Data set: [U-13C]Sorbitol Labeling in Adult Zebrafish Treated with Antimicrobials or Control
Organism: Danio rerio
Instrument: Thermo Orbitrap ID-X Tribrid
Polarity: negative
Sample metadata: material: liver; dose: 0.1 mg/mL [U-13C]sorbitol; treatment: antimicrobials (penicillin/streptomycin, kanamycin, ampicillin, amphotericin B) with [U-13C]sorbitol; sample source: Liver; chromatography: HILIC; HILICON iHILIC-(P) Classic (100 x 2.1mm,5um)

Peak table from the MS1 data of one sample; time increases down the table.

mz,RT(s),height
152.884,429,4.1e3
156.992,429,3.2e3
215.038,430,1.2e4
215.041,430,1.2e4
240.080,430,8.3e3
179.060,430,6.4e3
181.060,430,3.5e3
143.035,430,8.7e4
102.056,430,4.8e4
215.039,430,1.3e4
179.061,430,5.8e3
182.066,430,4.1e3
367.105,430,3.3e3
180.060,431,2.2e4
116.934,431,1.1e4
214.065,432,1.5e4
94.981,432,3.3e3
179.063,432,2.9e3
215.027,432,9.1e3
88.004,433,3.1e3
218.035,433,6.1e3
112.052,433,4.8e3
141.014,434,4.1e3
179.052,434,3.9e3
135.031,434,2.9e3
114.936,435,4.2e4
180.031,435,4.7e3
218.044,435,5.1e3
127.016,436,3.1e3
105.019,436,5.1e3
201.027,436,4.0e3
131.035,437,3.8e4
98.967,437,4.1e3
105.020,437,3.0e3
120.038,438,1.6e4
127.897,438,1.1e4
214.067,438,3.0e3
146.966,438,2.2e4
180.030,438,1.0e4
179.058,438,5.5e3
141.013,438,3.5e3
88.040,439,5.1e4
94.981,439,6.0e3
147.031,440,4.6e3
99.020,440,4.0e3
136.863,440,5.3e3
134.866,441,1.7e4
243.011,441,4.2e3
116.973,441,3.6e3
132.868,442,3.4e4
147.030,442,9.3e3
82.041,442,3.7e3
130.958,442,3.4e3
156.998,443,2.9e3
115.041,443,3.3e3
254.015,444,4.3e3
215.038,444,1.4e4
141.019,444,1.1e4
141.020,444,1.1e4
99.009,444,3.1e3
123.904,444,3.0e3
102.057,445,3.7e3
136.863,446,6.9e3
209.949,447,6.2e3
164.836,447,3.0e3
99.009,449,3.1e3
226.996,450,3.6e4
149.045,450,1.6e4
167.838,450,4.0e3
169.834,451,8.8e3
116.004,451,3.9e3
111.021,451,3.2e3
173.009,452,6.5e4
136.892,452,4.1e4
197.808,452,2.4e4
134.866,452,1.7e4
199.805,452,1.0e4
160.842,452,7.8e3
135.896,452,3.6e3
173.423,452,3.2e3
322.123,452,9.5e3
217.035,452,8.2e3
130.957,452,6.3e3
171.832,452,5.4e3
401.105,452,5.2e3
153.868,452,4.4e3
243.011,452,3.8e3
186.088,452,3.4e3
199.035,452,3.2e3
96.970,453,9.0e4
98.967,453,1.5e4
199.806,453,4.1e3
168.836,453,3.6e3
137.892,453,3.1e3
195.811,453,1.5e4
187.061,453,5.5e3
329.153,453,4.0e3
195.088,453,3.6e3
192.958,453,3.5e3
228.993,454,9.7e3
